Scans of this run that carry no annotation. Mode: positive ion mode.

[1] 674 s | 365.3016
mz	rel_int [%]
140.9911	20
153.9942	18
154.9988	22
158.9901	26
170.9985	19
173.1334	40
184.9850	38
187.0030	29
319.1960	18
365.2978	100

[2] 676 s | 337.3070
mz	rel_int [%]
98.9744	7
167.0391	7
295.1927	91
296.1943	10
313.2052	100
314.2059	9
315.6998	8
331.2144	48
332.2124	22
335.2565	13

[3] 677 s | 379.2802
mz	rel_int [%]
110.1013	10
123.0495	12
184.0732	19
211.0766	13
295.1926	81
313.2032	100
331.2142	93
332.2211	18
335.1949	13
379.2798	20

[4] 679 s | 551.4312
mz	rel_int [%]
95.0871	26
295.1931	100
296.1915	29
313.2050	56
314.2160	36
331.2152	90
376.3941	46
377.3975	41
411.3844	51
485.3529	38

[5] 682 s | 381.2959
mz	rel_int [%]
107.0829	20
147.1210	24
250.1882	17
295.1956	100
313.2029	55
314.2070	30
331.2147	75
341.2396	16
360.2483	17
381.2944	31

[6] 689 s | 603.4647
mz	rel_int [%]
184.0706	8
321.2093	71
322.2124	12
337.2036	8
339.2188	100
340.2236	28
357.2301	22
358.2352	7
543.3417	9
544.3460	7

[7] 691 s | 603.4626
mz	rel_int [%]
104.1062	10
321.2087	65
322.2109	20
339.2196	100
340.2221	24
341.2254	5
357.2312	14
543.3349	14
600.4164	7
601.4338	5

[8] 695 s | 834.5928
mz	rel_int [%]
146.9809	53
184.0719	100
649.5140	29
651.5257	59
652.5316	31
652.5977	25
775.5245	43
776.5939	33
777.4680	24
834.5893	60

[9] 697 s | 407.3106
mz	rel_int [%]
176.0918	8
191.1783	9
193.9760	7
321.2103	75
322.2114	22
335.2189	8
339.2188	100
340.2230	14
357.2317	12
407.3091	19

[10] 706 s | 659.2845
mz	rel_int [%]
184.0692	14
204.0835	9
230.0511	5
243.1368	7
338.1405	7
359.2094	7
391.1529	6
396.2382	5
520.4671	8
659.2853	100

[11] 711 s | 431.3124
mz	rel_int [%]
147.1183	17
157.1015	18
216.1309	20
310.2567	16
347.2224	15
375.2124	23
401.2928	12
412.3623	21
429.3670	12
431.3091	100

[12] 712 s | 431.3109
mz	rel_int [%]
91.0534	13
136.9295	14
157.0967	12
163.0786	15
282.1768	15
309.2390	14
327.2538	20
372.2946	18
377.2157	18
431.3125	100

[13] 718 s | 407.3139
mz	rel_int [%]
124.9987	21
149.0908	19
175.1424	16
181.0278	24
184.0726	100
225.0406	18
264.2662	24
265.2653	20
321.2096	26
407.3119	40

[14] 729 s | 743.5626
mz	rel_int [%]
146.9797	20
184.0725	100
559.4597	21
560.4994	78
561.5057	32
562.5056	21
603.5263	16
684.4885	38
685.4924	20
743.5596	38

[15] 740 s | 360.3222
mz	rel_int [%]
107.0467	7
125.0013	16
184.0732	100
185.0749	10
213.1463	8
246.8845	7
264.2657	56
265.2687	10
316.1706	7
360.3215	14

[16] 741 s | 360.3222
mz	rel_int [%]
73.0663	9
95.0827	8
124.9992	22
166.0589	15
183.9341	8
184.0717	100
264.2660	58
265.2751	15
314.2097	8
360.3224	12

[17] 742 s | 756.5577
mz	rel_int [%]
125.0028	2
146.9787	4
184.0725	100
185.0764	6
697.4818	3
754.0779	2
754.4925	2
756.5546	42

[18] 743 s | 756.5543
mz	rel_int [%]
124.9998	2
146.9799	3
184.0730	100
185.0780	6
186.0768	3
573.4788	3
617.5844	2
697.4718	4
756.5569	42

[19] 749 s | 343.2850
mz	rel_int [%]
98.9895	5
104.1062	3
124.9994	14
166.0615	6
184.0730	100
185.0761	4
236.2383	3
256.2569	7
264.2668	54
265.2688	12

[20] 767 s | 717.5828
mz	rel_int [%]
184.0731	100
185.0764	7
252.2681	9
264.2683	43
265.2698	11
282.2780	6
506.4921	6
518.4905	13
536.4998	9
698.5553	4

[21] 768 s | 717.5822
mz	rel_int [%]
184.0732	100
185.0759	7
252.2679	11
264.2677	49
265.2708	10
282.2784	8
506.4920	4
518.4919	13
519.4953	6
536.5012	7

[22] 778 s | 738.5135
mz	rel_int [%]
146.9828	2
184.0727	100
185.0765	5
311.2566	3
313.2722	5
557.4515	2
597.4850	17
598.4888	9
599.5011	16
600.5039	7

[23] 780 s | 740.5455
mz	rel_int [%]
124.9994	3
184.0731	100
185.0761	6
313.2702	3
597.4844	11
598.4873	9
599.5019	15
600.5037	9
738.5441	3
740.5540	6

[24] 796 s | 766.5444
mz	rel_int [%]
184.0734	100
185.0763	7
339.2918	10
340.2946	4
341.3065	5
623.5052	23
624.5084	19
625.5176	41
626.5225	18
627.5352	5

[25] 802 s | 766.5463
mz	rel_int [%]
184.0729	100
185.0755	6
339.2888	8
340.2910	3
341.3024	3
623.4990	7
624.5055	4
625.5168	24
626.5203	13
627.5247	4

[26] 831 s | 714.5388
mz	rel_int [%]
95.0867	11
184.0716	44
239.2364	10
265.2564	9
308.2925	15
337.2700	8
339.2818	10
575.5008	48
576.5080	12
577.5201	100

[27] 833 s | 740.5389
mz	rel_int [%]
121.0995	8
184.0737	82
185.0718	12
263.2399	9
339.2862	9
361.2770	14
378.2800	8
599.5065	8
601.5161	29
603.5355	100

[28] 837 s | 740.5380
mz	rel_int [%]
125.0003	5
163.1454	8
184.0718	58
263.2398	4
265.2535	7
306.2770	7
337.2673	7
361.2739	11
601.5176	13
603.5331	100

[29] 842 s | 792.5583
mz	rel_int [%]
164.0059	4
184.0741	100
185.0762	18
186.0766	9
356.2979	4
651.5350	19
652.5444	9
653.5481	14
654.5515	5
789.6045	6

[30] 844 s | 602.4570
mz	rel_int [%]
321.1359	64
323.1515	16
325.3062	13
334.1711	15
363.1816	18
460.2928	18
461.2882	19
516.3372	15
587.4441	13
602.4561	100

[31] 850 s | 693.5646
mz	rel_int [%]
111.1210	8
127.1074	11
184.0734	18
291.1812	11
299.2626	9
311.2539	9
549.5211	14
691.4431	7
691.5364	18
693.5636	100

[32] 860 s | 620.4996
mz	rel_int [%]
289.9425	15
329.9599	16
391.9676	15
416.9544	15
475.9921	29
477.9918	32
540.0048	34
604.4741	47
605.4814	25
620.5007	100

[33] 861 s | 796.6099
mz	rel_int [%]
145.1037	6
184.0733	100
185.0758	11
249.2549	6
652.5288	5
653.5381	5
654.5513	6
655.5632	28
656.5660	9
657.5591	5

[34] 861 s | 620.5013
mz	rel_int [%]
202.1231	39
208.9613	27
269.9286	38
393.9884	36
475.9913	41
477.9899	32
540.0073	81
558.0137	100
605.4743	29
620.5044	60

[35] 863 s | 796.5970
mz	rel_int [%]
184.0714	100
187.1387	11
204.1833	12
215.1797	12
389.3116	11
652.5451	17
653.5484	38
655.5545	15
656.5622	28
657.5771	21

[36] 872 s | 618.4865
mz	rel_int [%]
201.1134	40
216.1351	55
217.1388	35
262.2519	59
264.2643	76
393.9740	53
540.0060	81
558.0196	36
602.4692	33
618.4869	100

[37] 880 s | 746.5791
mz	rel_int [%]
124.9988	11
184.0730	100
185.0763	8
308.2879	8
339.2816	9
361.2630	8
603.5265	25
604.5323	20
605.5477	44
606.5430	19

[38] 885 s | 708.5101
mz	rel_int [%]
299.2681	13
439.2003	16
495.2673	66
496.2744	20
551.3262	85
552.3352	27
607.3881	100
608.3828	42
663.4537	63
664.4464	35

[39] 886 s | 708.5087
mz	rel_int [%]
439.2056	20
495.2646	98
496.2674	26
551.3306	100
552.3270	33
553.3320	13
607.3887	79
608.3900	39
663.4508	77
664.4556	35

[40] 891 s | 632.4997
mz	rel_int [%]
202.1177	16
216.1443	8
338.1731	7
341.3617	6
351.1760	9
366.2052	12
415.3501	6
616.4680	17
617.4763	17
632.5009	100

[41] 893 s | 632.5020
mz	rel_int [%]
151.0747	17
191.1023	6
202.1232	11
339.1686	5
351.1801	5
366.2059	13
415.3536	5
616.4712	34
617.4778	12
632.5019	100

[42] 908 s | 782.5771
mz	rel_int [%]
105.0711	11
146.9786	16
156.9963	9
184.0734	100
292.3062	9
390.3070	10
600.4974	9
641.5662	9
723.5129	12
779.1996	9

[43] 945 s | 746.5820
mz	rel_int [%]
148.9991	18
149.1279	15
184.0736	100
185.0748	19
186.0733	11
308.2875	17
340.2862	12
603.5334	34
605.5513	61
606.5611	16

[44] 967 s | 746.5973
mz	rel_int [%]
125.0012	8
184.0721	100
185.0758	10
247.2387	8
603.5409	12
604.5351	11
605.5496	31
606.5539	9
608.5662	6
746.6011	20

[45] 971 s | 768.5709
mz	rel_int [%]
121.0983	15
146.9829	15
164.0041	31
184.0725	100
605.5460	14
627.5305	41
628.5432	28
629.5237	15
629.5588	20
768.5822	22

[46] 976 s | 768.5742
mz	rel_int [%]
146.9808	40
164.0070	18
184.0725	100
195.0028	13
563.5372	35
627.5334	22
628.5354	12
707.4984	12
709.5121	70
710.5162	26

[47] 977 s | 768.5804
mz	rel_int [%]
146.9809	48
164.0077	30
184.0725	100
563.5380	29
585.5215	16
605.5463	13
627.5292	22
709.5121	79
710.5168	40
768.5828	83

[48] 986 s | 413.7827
mz	rel_int [%]
124.9985	38
136.9304	25
162.9447	23
163.0136	32
184.0724	31
319.1918	50
321.2079	60
337.2007	61
338.2069	34
339.2197	100

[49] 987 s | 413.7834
mz	rel_int [%]
124.9997	33
136.9302	35
163.0145	34
181.0249	25
319.1936	39
321.2104	100
322.2097	30
337.2040	37
339.2203	70
341.2376	32

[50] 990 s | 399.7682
mz	rel_int [%]
115.9592	100
117.9582	34
295.1928	39
313.2041	38
319.1943	49
321.2062	43
337.2036	55
339.2175	49
340.2221	36
373.9679	30

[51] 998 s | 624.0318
mz	rel_int [%]
393.9698	3
415.9692	2
455.9852	3
475.9911	3
477.9892	5
540.0042	11
558.0172	4
622.0283	100
624.0361	2

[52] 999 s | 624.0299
mz	rel_int [%]
331.9533	2
393.9668	3
455.9849	2
475.9943	3
477.9881	4
540.0060	13
541.0074	3
558.0184	4
622.0294	100
624.0327	3

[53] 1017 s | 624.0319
mz	rel_int [%]
393.9699	3
413.9771	2
455.9853	2
475.9921	3
477.9880	4
540.0039	11
558.0167	4
622.0291	100
624.0336	3

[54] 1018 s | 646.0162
mz	rel_int [%]
418.8356	15
426.9679	14
540.5196	11
553.1038	12
579.8650	12
585.3922	11
615.7629	12
622.0446	14
630.8978	11
644.0120	100

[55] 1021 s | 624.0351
mz	rel_int [%]
393.9713	3
413.9792	2
415.9719	3
455.9873	2
475.9959	4
477.9901	7
540.0058	14
558.0162	5
622.0317	100
624.0347	3

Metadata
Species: Mus musculus
Instrument: maXis
Preparation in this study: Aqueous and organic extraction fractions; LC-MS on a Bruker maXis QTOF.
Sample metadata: extract: aqueous
Data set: Mouse dataset
Tags: Mouse
MassIVE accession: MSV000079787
